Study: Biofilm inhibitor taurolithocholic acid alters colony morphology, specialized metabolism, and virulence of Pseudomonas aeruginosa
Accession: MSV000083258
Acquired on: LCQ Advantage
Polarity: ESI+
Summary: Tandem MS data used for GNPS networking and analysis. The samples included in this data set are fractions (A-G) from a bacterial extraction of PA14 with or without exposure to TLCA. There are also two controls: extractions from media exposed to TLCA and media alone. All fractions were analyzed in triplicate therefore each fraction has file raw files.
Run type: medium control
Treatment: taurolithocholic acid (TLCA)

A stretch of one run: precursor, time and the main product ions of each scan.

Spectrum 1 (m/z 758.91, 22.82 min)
280.91 238
282.48 93
296.98 87
297.75 77
298.46 894
299.45 213
312.48 213
354.95 91
358.41 196
359.57 130
372.37 66
414.79 77
428.75 666
429.76 249
444.81 98
502.68 999
503.72 388
740.64 102

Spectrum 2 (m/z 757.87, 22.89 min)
266.80 115
281.01 197
282.29 64
297.14 72
298.48 814
312.44 408
314.18 55
326.68 50
354.71 152
356.85 72
358.47 227
414.83 83
428.81 578
444.70 69
445.80 47
460.18 43
502.68 999
757.96 144

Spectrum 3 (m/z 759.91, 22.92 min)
280.73 205
282.57 101
298.53 999
299.56 430
300.50 206
312.44 190
314.60 90
358.36 217
359.56 110
360.33 119
428.73 328
429.72 297
430.84 235
502.71 517
503.64 489
504.72 378
741.58 127
760.12 67

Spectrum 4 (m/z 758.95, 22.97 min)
264.97 55
266.74 80
280.92 147
282.25 51
296.57 56
297.73 208
298.49 999
299.47 205
312.44 167
354.70 81
358.46 169
414.84 71
428.73 542
429.81 233
502.67 849
503.71 405
740.66 115
758.71 48

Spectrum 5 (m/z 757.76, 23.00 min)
262.95 37
266.78 46
268.79 30
280.78 131
282.54 136
294.59 29
296.68 104
298.35 999
312.52 294
324.99 42
354.83 52
356.30 36
358.45 180
371.14 40
372.60 69
414.78 71
428.78 393
502.66 724

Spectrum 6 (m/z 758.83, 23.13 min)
280.85 127
282.51 71
297.82 123
298.50 920
299.61 108
312.49 152
354.72 65
358.36 125
415.11 55
416.00 38
428.74 382
429.82 58
446.15 37
460.33 66
502.75 999
503.76 121
740.68 73
759.11 48

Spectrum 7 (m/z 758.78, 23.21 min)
280.88 138
297.63 62
298.49 924
299.48 128
312.51 187
313.77 83
328.14 65
354.80 156
358.45 207
372.50 55
414.69 74
415.79 55
428.73 698
429.81 87
502.67 999
503.71 139
534.57 57
740.56 101

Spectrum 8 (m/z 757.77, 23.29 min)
238.20 78
266.83 142
280.76 127
282.32 72
297.19 169
298.42 999
312.60 360
354.75 57
358.31 227
372.91 59
414.77 83
428.74 260
446.14 62
460.00 58
501.64 56
502.70 714
740.51 63
758.07 66

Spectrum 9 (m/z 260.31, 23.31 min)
106.96 40
124.89 40
135.95 70
138.61 26
150.19 45
182.84 49
184.61 127
196.64 129
214.41 78
217.64 32
224.54 134
227.75 38
232.80 232
241.87 150
242.63 999
243.36 27
258.36 52
259.93 263

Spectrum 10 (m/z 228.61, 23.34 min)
107.81 81
108.98 88
115.96 48
121.88 42
140.61 58
150.01 45
168.47 65
169.74 80
170.49 170
171.80 167
182.23 59
191.68 97
192.95 49
195.64 88
210.54 999
211.72 331
214.91 80
228.69 257

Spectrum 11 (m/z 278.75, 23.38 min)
122.85 44
148.85 213
166.64 234
180.41 22
203.15 82
204.52 999
260.42 126
278.79 212

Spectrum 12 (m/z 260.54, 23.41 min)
101.57 18
135.90 84
180.90 22
182.49 35
183.81 40
184.73 23
196.90 106
200.81 25
204.90 26
212.75 26
224.69 169
232.89 112
240.50 44
241.87 292
242.72 724
260.90 999

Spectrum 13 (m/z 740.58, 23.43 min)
494.92 753
521.36 520
581.93 108
588.66 999
622.47 181
697.26 145
709.13 341
724.32 618

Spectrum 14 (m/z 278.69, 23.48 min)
129.46 24
135.74 36
148.75 265
162.74 39
166.62 193
180.50 36
202.76 27
203.81 77
204.55 999
224.63 27
246.57 44
259.70 54
260.69 160
278.81 94

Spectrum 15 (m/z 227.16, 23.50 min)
80.68 47
113.56 30
120.93 26
140.90 82
150.71 31
166.65 104
168.69 496
171.46 47
178.70 25
181.39 23
184.40 29
190.70 169
194.61 115
198.52 29
208.04 59
208.78 999
209.76 221
226.92 678

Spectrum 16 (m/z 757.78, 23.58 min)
252.07 57
266.75 91
280.86 132
282.26 38
297.03 82
297.83 87
298.50 999
312.55 214
330.04 33
342.56 42
354.83 126
358.31 260
389.79 28
414.64 122
428.67 226
502.63 605
518.67 41
722.39 29

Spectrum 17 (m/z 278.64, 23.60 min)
121.37 29
144.68 47
148.81 475
162.97 139
164.56 43
166.70 291
203.43 90
204.54 999
209.84 32
220.64 72
222.76 225
234.92 91
236.89 61
242.55 61
259.05 27
260.51 202
263.90 134
278.87 165

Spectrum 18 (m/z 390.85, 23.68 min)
112.55 70
148.85 999
162.92 81
166.59 529
180.60 61
258.37 23
260.29 239
278.61 981

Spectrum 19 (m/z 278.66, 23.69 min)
120.06 36
148.85 286
150.62 35
166.57 182
187.91 26
192.78 39
203.10 20
204.46 999
250.73 25
260.25 149
261.07 144
278.87 64

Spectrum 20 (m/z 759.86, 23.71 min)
281.74 68
297.03 125
298.47 999
299.45 567
300.51 198
312.58 254
354.67 74
358.44 159
359.46 89
360.42 91
428.85 256
429.80 365
430.67 106
445.71 66
502.68 387
503.71 855
504.66 281
741.41 155

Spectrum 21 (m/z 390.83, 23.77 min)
112.57 63
148.85 999
162.99 68
166.65 495
180.59 75
260.43 254
278.64 924

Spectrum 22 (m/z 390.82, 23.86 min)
112.60 62
148.86 890
162.89 93
166.63 582
180.60 82
258.89 21
260.41 246
277.66 27
278.60 999

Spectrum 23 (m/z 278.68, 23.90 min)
148.73 515
162.85 23
166.55 438
180.23 69
188.79 29
200.35 30
202.55 56
204.55 999
218.92 33
222.74 37
231.58 28
237.08 60
244.05 81
246.30 79
249.90 25
250.77 37
260.79 175
278.84 172

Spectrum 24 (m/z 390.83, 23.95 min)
112.63 59
148.85 999
162.79 70
166.65 568
180.61 61
259.40 30
260.34 301
278.63 867

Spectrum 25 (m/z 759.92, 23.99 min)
281.00 174
281.80 139
284.44 87
296.96 112
298.50 953
299.46 488
300.55 294
312.35 301
313.41 128
358.05 197
359.03 140
360.08 135
428.86 304
429.83 483
430.77 155
502.76 371
503.73 999
504.73 419

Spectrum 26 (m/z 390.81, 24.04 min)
112.41 60
148.87 999
162.84 83
166.63 651
180.53 100
259.37 30
260.41 280
278.61 975

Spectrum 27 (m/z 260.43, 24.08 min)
126.40 57
135.85 189
149.04 49
150.98 37
182.55 133
184.70 30
186.72 45
196.68 143
202.87 37
204.59 46
214.84 78
224.75 26
232.87 102
240.85 23
242.50 999
243.43 64
255.90 35

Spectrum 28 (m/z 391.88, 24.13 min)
112.48 75
148.87 674
162.94 42
166.66 325
180.52 31
258.38 21
259.69 129
260.47 425
277.79 82
278.65 999
279.63 26

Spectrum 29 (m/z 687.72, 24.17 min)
355.78 156
356.85 102
357.63 105
359.42 153
360.50 149
361.50 98
374.58 133
428.79 210
429.78 397
430.74 999
431.70 752
432.67 174
460.37 94
461.71 93
464.66 98
669.59 121
678.48 80
687.84 60

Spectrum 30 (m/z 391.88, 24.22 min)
112.58 43
148.83 691
149.74 24
162.90 35
166.65 298
180.66 36
258.73 42
259.42 63
260.32 477
277.53 38
278.66 999
279.65 22

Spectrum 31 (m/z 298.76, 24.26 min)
85.85 144
123.60 112
157.44 145
169.77 95
184.71 145
214.37 133
226.84 125
240.76 42
252.83 615
262.93 192
269.77 56
279.82 431
280.94 46
281.83 138
284.24 122
299.12 999

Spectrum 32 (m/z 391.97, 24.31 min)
112.50 61
148.85 748
149.95 22
162.82 52
166.66 345
180.72 25
258.63 44
260.31 731
277.84 39
278.69 999
279.75 46

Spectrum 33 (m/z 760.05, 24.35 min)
280.95 143
297.87 141
298.53 935
299.46 379
300.48 417
312.43 285
313.71 131
359.62 125
372.32 130
416.10 127
428.77 304
429.81 284
430.75 298
502.65 639
503.63 999
504.72 740
741.59 196
758.27 245

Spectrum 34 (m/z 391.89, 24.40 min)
112.47 46
148.85 764
166.65 397
180.63 38
258.61 34
259.44 22
260.32 689
277.74 43
278.64 999
279.62 23

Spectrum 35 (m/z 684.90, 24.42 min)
238.50 41
354.71 72
357.89 30
358.57 123
359.52 58
370.71 25
371.83 29
372.54 67
373.40 37
386.38 26
428.75 999
429.76 351
444.64 68
460.48 70
461.42 20
666.62 45
684.86 39

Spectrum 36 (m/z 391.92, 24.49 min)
112.63 43
148.86 699
149.91 26
162.90 46
166.61 302
180.66 50
257.95 42
259.13 37
260.29 562
277.74 21
278.62 999
279.67 40

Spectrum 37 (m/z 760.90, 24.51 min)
298.49 907
299.46 642
300.42 533
301.50 149
312.51 362
358.69 245
359.66 180
428.79 240
429.67 165
430.68 701
431.82 134
446.49 128
502.87 457
503.97 555
504.78 999
505.74 366
537.07 131
742.57 250

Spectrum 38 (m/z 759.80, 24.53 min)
266.84 116
282.87 83
296.65 119
298.42 999
299.45 654
300.46 249
312.49 185
313.51 130
358.43 229
359.52 128
416.68 96
428.72 275
429.79 396
430.77 176
502.66 559
503.75 625
504.75 357
741.43 111

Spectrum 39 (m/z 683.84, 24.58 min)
284.45 150
294.80 26
340.53 36
354.75 129
358.36 299
370.82 21
371.93 81
372.56 51
386.65 50
428.72 999
444.67 52
458.57 26
460.37 119
562.83 20
646.62 32
683.86 85

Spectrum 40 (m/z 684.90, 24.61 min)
220.61 30
354.80 132
355.86 24
358.52 267
359.42 52
370.78 35
372.51 40
386.43 35
428.78 999
429.78 418
444.62 42
445.94 43
459.96 49
460.64 47
461.56 62
666.47 23
683.02 58
684.83 66

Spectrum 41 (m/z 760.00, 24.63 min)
281.07 139
282.01 128
297.77 170
298.53 999
299.67 493
300.50 367
311.75 109
312.67 313
355.64 100
358.89 141
360.68 140
428.76 234
429.76 431
430.72 311
502.73 745
503.69 904
504.71 604
741.65 221

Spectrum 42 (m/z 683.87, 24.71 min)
238.43 33
284.49 31
298.56 51
312.52 51
354.78 165
356.73 65
357.64 25
358.48 518
372.50 150
386.34 40
389.99 52
418.36 33
428.73 999
444.41 58
460.17 193
650.80 36
684.12 67

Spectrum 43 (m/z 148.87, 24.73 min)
104.85 38
105.69 95
106.90 30
116.75 105
118.97 7
121.72 17
122.85 21
131.70 22
134.19 102
148.81 999

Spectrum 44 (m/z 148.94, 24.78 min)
56.58 21
78.70 26
90.85 24
103.75 31
116.45 108
119.61 16
121.87 10
130.80 18
134.01 88
148.87 999

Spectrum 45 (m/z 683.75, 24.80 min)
298.65 53
312.64 30
340.74 52
354.58 81
358.36 374
372.37 158
386.47 33
428.76 999
650.60 27

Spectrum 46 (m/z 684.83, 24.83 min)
341.73 25
354.76 92
355.80 25
358.40 156
359.48 79
370.77 25
372.19 53
373.52 38
428.74 999
429.85 308
444.99 30
460.40 136
461.49 51
666.53 20

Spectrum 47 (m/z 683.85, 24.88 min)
268.73 52
284.51 32
295.05 55
340.57 34
354.80 62
356.43 31
357.18 30
358.31 428
372.29 204
386.58 46
428.05 81
428.73 999
444.81 41
446.53 71
460.36 121
539.59 29
666.36 27
683.92 58

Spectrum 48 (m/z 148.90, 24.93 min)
72.71 36
85.58 12
100.80 20
106.84 32
116.48 56
121.61 23
129.83 32
130.74 28
131.88 22
132.90 19
134.31 49
148.86 999

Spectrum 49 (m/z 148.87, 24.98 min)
76.73 23
101.71 23
104.91 52
105.77 22
113.46 41
116.45 132
130.85 14
134.53 56
148.92 999

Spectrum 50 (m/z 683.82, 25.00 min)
238.91 26
280.81 27
298.61 71
301.33 28
301.98 32
354.95 84
358.54 456
370.27 71
372.36 143
428.00 105
428.76 999
443.55 49
444.73 31
446.45 21
458.40 44
460.21 97
489.01 56
684.06 88

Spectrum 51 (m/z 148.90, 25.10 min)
72.99 25
85.80 40
90.70 13
94.59 50
102.57 35
116.26 39
116.91 17
119.67 73
127.48 16
129.29 21
130.66 83
131.85 15
134.62 79
148.87 999

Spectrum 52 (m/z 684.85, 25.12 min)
266.87 44
284.63 29
298.58 57
340.65 24
354.79 162
355.87 42
358.49 241
359.50 80
371.83 33
372.67 66
386.52 28
428.73 999
429.76 306
446.60 26
460.51 145
666.67 44
684.77 39

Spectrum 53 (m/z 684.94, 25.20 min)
284.74 21
298.62 45
354.74 77
355.91 37
358.51 127
359.33 90
370.74 34
371.87 24
372.66 27
386.36 50
428.77 999
429.73 546
444.53 25
459.86 28
460.62 73
461.43 36
666.85 38
684.78 58

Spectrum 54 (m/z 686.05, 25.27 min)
238.53 59
354.76 93
355.69 139
356.73 146
358.23 174
359.22 137
360.47 231
372.61 89
373.32 57
386.55 66
388.45 45
428.85 775
429.83 858
430.76 999
460.40 58
461.51 57
462.39 196
685.84 337

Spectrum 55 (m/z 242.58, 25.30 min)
85.75 138
141.47 96
154.61 72
156.72 209
160.71 125
168.84 228
182.70 323
188.81 105
189.57 85
196.59 533
209.76 177
210.73 999
222.92 105
223.92 688
224.67 915
225.30 200
225.90 410
242.91 963

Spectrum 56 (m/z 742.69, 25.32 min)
458.62 496
568.05 520
602.14 489
610.90 986
617.37 584
630.01 999
645.02 629
684.26 403
723.96 702

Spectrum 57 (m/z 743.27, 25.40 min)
429.16 238
503.97 230
625.25 306
684.85 338
687.79 88
720.42 290
723.94 356
743.49 999

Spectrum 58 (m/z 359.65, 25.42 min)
174.70 33
210.84 151
244.85 102
282.49 273
283.40 83
288.67 95
296.79 59
306.38 91
314.47 117
324.57 999
329.90 210
341.51 221
342.91 383
356.78 156
359.91 105

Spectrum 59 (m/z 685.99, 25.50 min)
299.68 58
354.37 82
355.88 102
357.00 79
358.46 254
359.39 148
360.50 143
373.69 87
428.76 639
429.81 999
430.77 934
445.76 79
446.69 46
461.40 65
462.23 94
667.49 47
684.00 143
685.87 122

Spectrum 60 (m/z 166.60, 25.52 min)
73.79 38
94.68 44
106.91 71
118.14 20
119.91 387
120.77 112
148.68 300
152.55 43
166.87 999
